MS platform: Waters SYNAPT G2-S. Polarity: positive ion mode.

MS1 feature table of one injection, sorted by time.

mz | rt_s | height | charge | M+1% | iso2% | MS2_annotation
247.136 | 410 | 1.1e4 | - | - | - |
137.097 | 410 | 1.1e4 | - | - | - |
219.174 | 410 | 9.8e3 | - | - | - |
391.135 | 410 | 8.9e3 | - | - | - |
359.182 | 410 | 7.4e3 | - | - | - |
357.278 | 410 | 6.9e3 | - | - | - |
303.195 | 410 | 6.7e3 | - | - | - |
287.237 | 410 | 6.4e3 | - | - | - |
435.198 | 410 | 5.7e3 | - | - | - |
591.313 | 410 | 5.1e3 | - | - | - |
353.193 | 410 | 4.9e3 | - | - | - |
161.133 | 410 | 4.2e3 | - | - | - |
213.164 | 410 | 3.4e3 | - | - | - |
133.102 | 410 | 3.2e3 | - | - | - |
441.208 | 415 | 2.2e4 | - | - | - |
453.173 | 415 | 2.0e4 | - | - | - |
274.144 | 415 | 1.7e4 | - | - | - |
465.208 | 415 | 1.6e4 | - | - | - |
537.265 | 415 | 1.1e4 | - | - | - |
317.211 | 415 | 1.1e4 | - | - | - |
533.234 | 415 | 9.7e3 | 1 | 26 | - |
376.214 | 415 | 7.8e3 | - | - | - |
395.169 | 415 | 7.7e3 | - | - | - |
323.183 | 415 | 7.0e3 | - | - | - |
487.229 | 415 | 6.1e3 | - | - | - |
217.032 | 415 | 5.7e3 | - | - | - |
493.243 | 415 | 4.4e3 | - | - | - |
189.164 | 415 | 4.2e3 | - | - | - |
249.185 | 415 | 3.8e3 | - | - | - |
549.338 | 415 | 3.6e3 | 1 | 34 | - |
485.235 | 415 | 3.5e3 | - | - | - |
265.178 | 415 | 3.2e3 | - | - | - |
467.152 | 418 | 1.3e5 | - | - | - |
209.118 | 418 | 9.6e4 | - | - | - |
414.300 | 418 | 2.7e4 | 1 | 29 | - | C26H40NO3+
369.152 | 418 | 1.5e4 | - | - | - |
413.178 | 418 | 1.4e4 | 1 | 24 | - |
261.110 | 418 | 1.2e4 | 1 | 14 | - |
251.128 | 418 | 1.2e4 | - | - | - |
375.177 | 418 | 8.4e3 | - | - | - |
344.189 | 418 | 8.0e3 | - | - | - |
322.141 | 418 | 5.0e3 | - | - | - |
314.175 | 418 | 4.1e3 | - | - | - |
547.323 | 418 | 4.0e3 | - | - | - |
432.311 | 418 | 3.2e3 | - | - | - |
255.211 | 423 | 1.1e5 | - | - | - | C19H27+
489.245 | 423 | 7.2e4 | - | - | - |
437.214 | 423 | 3.0e4 | 1 | 23 | - |
340.248 | 423 | 1.7e4 | - | - | - |
393.151 | 423 | 1.1e4 | - | - | - |
479.224 | 423 | 7.0e3 | - | - | - |
145.102 | 423 | 6.8e3 | - | - | - |
199.148 | 423 | 6.0e3 | - | - | - |
159.117 | 423 | 5.9e3 | - | - | - |
203.107 | 423 | 5.9e3 | - | - | - |
215.180 | 423 | 5.0e3 | - | - | - |
147.117 | 423 | 4.4e3 | - | - | - |
173.133 | 423 | 4.1e3 | - | - | - |
343.188 | 423 | 3.3e3 | - | - | - |
283.170 | 427 | 6.2e3 | - | - | - |
250.178 | 432 | 2.0e4 | - | - | - |
533.312 | 432 | 3.5e3 | - | - | - |
342.264 | 435 | 2.5e4 | - | - | - |
355.263 | 435 | 2.3e4 | - | - | - |
137.060 | 435 | 7.7e3 | - | - | - |
517.239 | 435 | 4.8e3 | - | - | - |
319.227 | 435 | 3.7e3 | - | - | - |
357.278 | 439 | 1.2e4 | - | - | - |
513.266 | 439 | 1.0e4 | - | - | - |
591.312 | 439 | 1.0e4 | - | - | - |
205.122 | 439 | 7.4e3 | - | - | - |
279.232 | 439 | 3.8e3 | - | - | - |
288.290 | 444 | 3.4e4 | 1 | 23 | - |
240.233 | 444 | 2.8e4 | - | - | - |
359.183 | 444 | 1.3e4 | - | - | - |
319.189 | 444 | 6.7e3 | - | - | - | C19H27O4+
203.180 | 444 | 6.4e3 | - | - | - |
301.180 | 444 | 5.7e3 | - | - | - |
303.232 | 447 | 1.8e4 | - | - | - |
419.204 | 447 | 1.1e4 | - | - | - |
441.185 | 447 | 3.9e3 | - | - | - |
237.149 | 452 | 1.8e4 | - | - | - | C14H21O3+
345.240 | 452 | 5.0e3 | - | - | - |
249.185 | 455 | 3.7e3 | - | - | - |
357.204 | 460 | 1.4e4 | - | - | - |
317.210 | 460 | 6.3e3 | - | - | - |
289.179 | 460 | 3.9e3 | - | - | - |
303.195 | 460 | 3.8e3 | - | - | - |
316.321 | 472 | 3.3e4 | - | - | - |
268.264 | 475 | 1.5e4 | - | - | - |
307.188 | 484 | 6.5e3 | - | - | - |
359.240 | 492 | 2.5e4 | 1 | 17 | - |
332.331 | 492 | 3.3e3 | 1 | 16 | - |
139.988 | 508 | 6.2e3 | 1 | 12 | 45 |
100.957 | 512 | 3.5e3 | - | - | - |
365.135 | 517 | 5.4e4 | 1 | 20 | - |
335.219 | 520 | 5.6e3 | - | - | - |
395.239 | 520 | 4.1e3 | - | - | - |
335.125 | 523 | 2.4e5 | 1 | 18 | - |
351.099 | 523 | 6.5e4 | - | - | - |
313.234 | 523 | 7.3e3 | - | - | - |
399.249 | 523 | 4.4e3 | - | - | - |
149.023 | 523 | 4.4e3 | - | - | - |
301.141 | 528 | 4.1e4 | - | - | - |
313.214 | 545 | 7.9e3 | - | - | - |
331.224 | 545 | 6.8e3 | - | - | - |
375.250 | 545 | 6.7e3 | - | - | - |
639.405 | 545 | 4.2e3 | - | - | - |
350.266 | 552 | 1.1e4 | 1 | 20 | - |
282.279 | 552 | 3.2e3 | - | - | - |
297.240 | 557 | 2.6e4 | 1 | 18 | - |
341.266 | 557 | 1.2e4 | 1 | 21 | - |
228.232 | 557 | 5.5e3 | - | - | - |
473.344 | 560 | 1.7e4 | - | - | - |
429.319 | 560 | 5.2e3 | - | - | - |
144.102 | 568 | 4.9e3 | - | - | - |
311.256 | 573 | 4.8e4 | 1 | 19 | 2 |
427.245 | 573 | 4.0e3 | - | - | - |
327.229 | 573 | 3.4e3 | - | - | - |
337.235 | 577 | 3.6e4 | - | - | - |
256.263 | 577 | 8.0e3 | - | - | - |
270.279 | 580 | 2.5e4 | - | - | - |
355.282 | 580 | 2.4e4 | 1 | 23 | - |
282.279 | 580 | 9.2e3 | - | - | - |
399.307 | 580 | 9.2e3 | - | - | - |
443.333 | 580 | 6.1e3 | - | - | - |
282.222 | 585 | 3.4e3 | - | - | - |
325.271 | 589 | 2.2e4 | - | - | - |
184.889 | 589 | 3.5e3 | - | - | - |
311.126 | 593 | 9.5e3 | 1 | 14 | 6 |
170.097 | 593 | 8.6e3 | - | - | - |
327.100 | 593 | 3.8e3 | 1 | 17 | 16 |
457.348 | 597 | 2.7e4 | - | - | - |
413.323 | 597 | 2.5e4 | - | - | - |
501.375 | 597 | 2.1e4 | - | - | - |
550.627 | 597 | 1.6e4 | 1 | 46 | - |
369.297 | 597 | 1.5e4 | - | - | - |
385.234 | 613 | 3.6e3 | - | - | - |
173.079 | 617 | 7.5e3 | - | - | - |
471.365 | 617 | 5.6e3 | - | - | - |
383.312 | 617 | 3.7e3 | - | - | - |
413.265 | 637 | 1.8e4 | 1 | 29 | - |
429.239 | 637 | 1.1e4 | 1 | 20 | - |
217.105 | 642 | 7.7e3 | - | - | - |
393.297 | 642 | 5.0e3 | - | - | - |
338.342 | 653 | 3.9e3 | - | - | - |
229.141 | 662 | 6.6e3 | - | - | - |
441.297 | 665 | 5.8e3 | 1 | 29 | - |
457.271 | 665 | 3.3e3 | 1 | 38 | - |
215.126 | 670 | 4.0e3 | - | - | - |
610.183 | 714 | 1.7e4 | 1 | 56 | 45 |
684.201 | 721 | 6.6e3 | 1 | 68 | 53 |
685.434 | 749 | 5.5e3 | - | - | - |
701.407 | 749 | 4.7e3 | - | - | - |
663.451 | 749 | 3.4e3 | - | - | - |
273.167 | 785 | 3.4e3 | - | - | - |
102.128 | 790 | 4.5e3 | - | - | - |
242.926 | 794 | 1.6e4 | - | - | - |
258.899 | 794 | 6.9e3 | - | - | - |
103.956 | 794 | 5.9e3 | - | - | - |
394.873 | 794 | 4.3e3 | - | - | - |
122.925 | 794 | 4.1e3 | - | - | - |
462.861 | 794 | 4.0e3 | - | - | - |
128.144 | 794 | 3.9e3 | - | - | - |
106.951 | 794 | 3.9e3 | - | - | - |
144.983 | 794 | 3.3e3 | - | - | - |
232.897 | 794 | 3.2e3 | - | - | - |
226.952 | 798 | 1.8e4 | - | - | - |
362.926 | 798 | 1.0e4 | - | - | - |
378.900 | 798 | 9.7e3 | - | - | - |
446.887 | 798 | 8.9e3 | - | - | - |
430.913 | 798 | 8.6e3 | - | - | - |
158.964 | 798 | 7.6e3 | - | - | - |
718.835 | 798 | 4.8e3 | - | - | - |
582.861 | 798 | 4.7e3 | - | - | - |
650.848 | 798 | 4.3e3 | - | - | - |
498.900 | 798 | 4.2e3 | - | - | - |
566.888 | 798 | 4.1e3 | - | - | - |
371.162 | 798 | 4.0e3 | - | - | - |
194.118 | 798 | 3.9e3 | 1 | 12 | - |
124.088 | 802 | 2.7e4 | - | - | - |
118.087 | 802 | 1.6e4 | - | - | - |
230.141 | 802 | 8.6e3 | - | - | - |
165.114 | 802 | 3.6e3 | - | - | - |
189.114 | 802 | 3.4e3 | - | - | - |
139.988 | 806 | 5.5e4 | 1 | 7 | 36 |
100.958 | 806 | 3.0e4 | - | - | - |
115.965 | 806 | 1.6e4 | - | - | - |
117.960 | 806 | 6.5e3 | - | - | - |
137.965 | 806 | 4.6e3 | - | - | - |
182.962 | 806 | 4.2e3 | - | - | - |
102.955 | 806 | 3.9e3 | - | - | - |
100.511 | 806 | 3.5e3 | - | - | - |
131.931 | 810 | 5.7e3 | - | - | - |
184.885 | 810 | 4.3e3 | - | - | - |
133.930 | 810 | 4.2e3 | - | - | - |
141.959 | 819 | 6.3e3 | - | - | - |
113.964 | 822 | 3.0e4 | - | - | - |
137.988 | 830 | 2.5e4 | 1 | 8 | - |
